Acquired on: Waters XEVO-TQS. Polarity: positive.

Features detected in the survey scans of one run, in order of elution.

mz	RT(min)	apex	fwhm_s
128.982	2.19	4.2e6	59
112.725	2.19	3.3e6	22
120.598	2.19	2.9e6	33
176.474	2.19	2.6e6	12
173.338	2.23	7.2e6	69
184.155	2.23	6.5e6	39
183.771	2.23	6.4e6	55
183.643	2.23	5.3e6	63
111.253	2.23	4.9e6	77
188.763	2.23	4.4e6	47
187.739	2.23	4.3e6	63
181.915	2.23	3.7e6	37
128.662	2.23	3.2e6	33
172.698	2.26	9.4e6	88
110.677	2.26	5.5e6	55
143.127	2.26	4.1e6	88
195.292	2.26	3.8e6	43
189.019	2.26	3.7e6	86
129.046	2.26	3.1e6	80
140.375	2.26	3.0e6	22
111.061	2.29	6.0e6	128
184.219	2.29	5.8e6	67
187.867	2.29	5.7e6	37
128.726	2.29	4.5e6	63
129.174	2.29	4.3e6	43
113.813	2.29	4.1e6	12
124.694	2.29	4.0e6	63
120.918	2.29	3.3e6	82
268.129	2.29	3.2e6	47
149.912	2.29	3.2e6	90
182.107	2.29	2.9e6	16
86.739	2.29	2.3e6	22
173.274	2.33	9.2e6	141
183.963	2.33	7.6e6	45
184.027	2.33	6.6e6	53
184.091	2.33	6.3e6	57
127.574	2.33	5.7e6	90
124.950	2.33	5.4e6	55
183.579	2.33	5.2e6	80
154.328	2.33	4.8e6	84
124.758	2.33	4.7e6	69
269.986	2.33	4.0e6	43
203.676	2.33	3.8e6	35
181.403	2.33	3.3e6	45
184.347	2.33	3.3e6	41
269.602	2.33	3.3e6	37
196.572	2.33	3.0e6	14
188.315	2.36	5.6e6	51
124.502	2.36	2.8e6	18
181.787	2.36	2.5e6	67
172.762	2.40	9.6e6	71
173.210	2.40	8.4e6	149
140.311	2.40	7.2e6	159
127.766	2.40	6.5e6	147
125.078	2.40	4.8e6	61
269.858	2.40	4.3e6	41
276.834	2.40	4.0e6	55
196.828	2.40	3.7e6	51
150.040	2.40	3.5e6	63
125.270	2.40	3.5e6	53
196.636	2.40	3.3e6	16
203.548	2.40	2.9e6	14
219.294	2.43	7.5e6	92
199.708	2.43	6.2e6	128
199.580	2.43	5.6e6	165
196.124	2.43	5.1e6	65
217.117	2.43	4.7e6	31
203.740	2.43	3.6e6	49
149.720	2.43	3.6e6	102
196.764	2.43	3.2e6	61
269.346	2.43	2.9e6	22
113.045	2.43	2.5e6	14
139.991	2.46	2.0e7	239
128.022	2.46	8.7e6	55
199.644	2.46	7.9e6	157
199.964	2.46	7.6e6	67
127.830	2.46	7.4e6	173
199.836	2.46	6.9e6	135
200.028	2.46	6.8e6	175
219.358	2.46	6.4e6	94
199.516	2.46	5.6e6	86
128.278	2.46	5.5e6	88
187.995	2.46	5.3e6	67
125.142	2.46	4.6e6	55
125.206	2.46	4.2e6	80
128.406	2.46	3.9e6	24
204.188	2.46	3.6e6	14
216.797	2.46	3.4e6	49
127.958	2.50	7.3e6	163
200.092	2.50	6.1e6	137
188.059	2.50	5.7e6	47
216.989	2.50	5.2e6	27
194.652	2.50	5.2e6	53
194.844	2.50	4.9e6	29
196.956	2.50	4.3e6	82
194.524	2.50	4.2e6	41
160.921	2.50	3.9e6	31
124.566	2.50	3.5e6	65
204.124	2.50	3.3e6	29
187.483	2.50	3.2e6	27
